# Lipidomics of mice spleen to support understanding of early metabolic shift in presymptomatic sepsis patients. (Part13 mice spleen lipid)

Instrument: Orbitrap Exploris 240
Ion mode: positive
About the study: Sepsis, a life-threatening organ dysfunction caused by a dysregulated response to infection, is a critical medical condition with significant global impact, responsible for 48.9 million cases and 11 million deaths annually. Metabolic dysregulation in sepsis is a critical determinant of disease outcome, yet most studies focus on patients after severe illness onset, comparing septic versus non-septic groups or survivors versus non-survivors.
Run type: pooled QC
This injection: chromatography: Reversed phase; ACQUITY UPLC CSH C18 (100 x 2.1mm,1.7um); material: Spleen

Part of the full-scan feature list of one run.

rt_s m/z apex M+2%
895 1158.362 7.4e5 -
895 1160.362 9.2e5 -
895 918.301 6.2e5 -
895 920.296 6.2e5 -
895 919.298 6.0e5 -
897 1364.279 5.0e6 -
897 758.670 2.5e6 15
897 744.654 1.9e6 18
897 732.617 1.3e6 -
897 738.549 1.2e6 25
897 996.310 6.6e5 -
897 1336.248 6.1e5 -
897 800.716 5.8e5 -
898 1146.327 4.4e6 104
898 1339.302 1.3e6 99
898 1338.304 9.4e5 -
898 1203.393 8.9e5 46
898 1202.391 7.1e5 -
898 1212.292 6.6e5 -
899 1398.266 5.2e6 -
899 812.655 1.6e6 -
899 833.584 6.2e5 -
899 1460.327 5.1e5 -
899 1274.428 1.1e6 -
900 1448.400 9.6e5 23
901 1382.399 1.1e6 -
902 953.263 1.1e6 -
903 1456.329 2.7e6 48
903 1041.283 2.2e6 70
903 1040.282 2.1e6 -
903 1454.329 1.7e6 -
903 1138.443 1.6e6 98
904 1364.436 2.4e6 -
904 1297.349 1.5e6 -
904 1337.579 9.6e5 -
904 1300.341 9.1e5 29
904 652.661 7.9e5 -
904 203.086 7.7e5 -
904 804.235 7.6e5 -
904 1361.321 7.4e5 -
904 1352.409 6.9e5 -
905 1378.447 2.4e6 -
905 1337.201 1.5e6 70
905 1337.625 1.4e6 -
905 1338.240 1.2e6 -
905 868.717 1.1e6 -
905 1336.200 1.1e6 -
905 359.029 9.9e5 -
905 299.062 9.0e5 -
905 1377.450 7.3e5 -
905 355.070 7.3e5 -
905 1259.321 6.5e5 -
905 268.978 6.4e5 -
905 1363.429 5.2e5 -
905 817.611 4.0e6 21
905 1339.309 3.6e6 69
905 795.629 1.4e6 23
905 869.724 1.1e6 -
905 1394.373 8.3e5 -
906 833.584 1.6e6 22
906 840.687 1.1e6 -
906 854.703 9.4e5 -
906 920.312 8.3e5 62
906 1408.414 1.0e6 -
906 1279.366 9.9e5 69
906 1305.310 6.7e5 -
907 1352.346 3.4e6 -
907 1409.416 1.4e6 -
907 1299.347 1.2e6 -
907 1278.363 7.4e5 -
908 1249.250 4.8e6 82
908 1248.250 3.8e6 -
909 1232.382 5.9e5 94
910 1110.361 1.3e6 109
910 1491.008 8.2e5 -
910 1440.990 1.3e6 47
910 1488.319 7.7e5 -
912 1038.357 4.6e6 93
912 990.273 1.4e6 -
912 758.670 2.0e6 -
912 1348.449 8.4e5 -
913 1467.006 4.8e6 45
913 744.654 1.6e6 -
913 1471.960 1.2e6 52
913 1449.979 5.6e5 40
915 841.746 4.5e6 -
915 841.246 2.6e6 -
915 1356.309 9.9e5 -
916 1411.615 7.8e5 -
917 1439.459 2.5e6 96
917 1452.466 1.9e6 -
917 1438.457 1.7e6 -
917 1411.202 1.1e6 84
917 1451.458 7.9e5 -
917 1410.202 7.6e5 -
917 1410.660 7.0e5 -
917 1188.283 6.6e5 -
917 1433.360 6.4e5 61
917 1414.657 5.9e5 -
917 1414.243 5.3e5 -
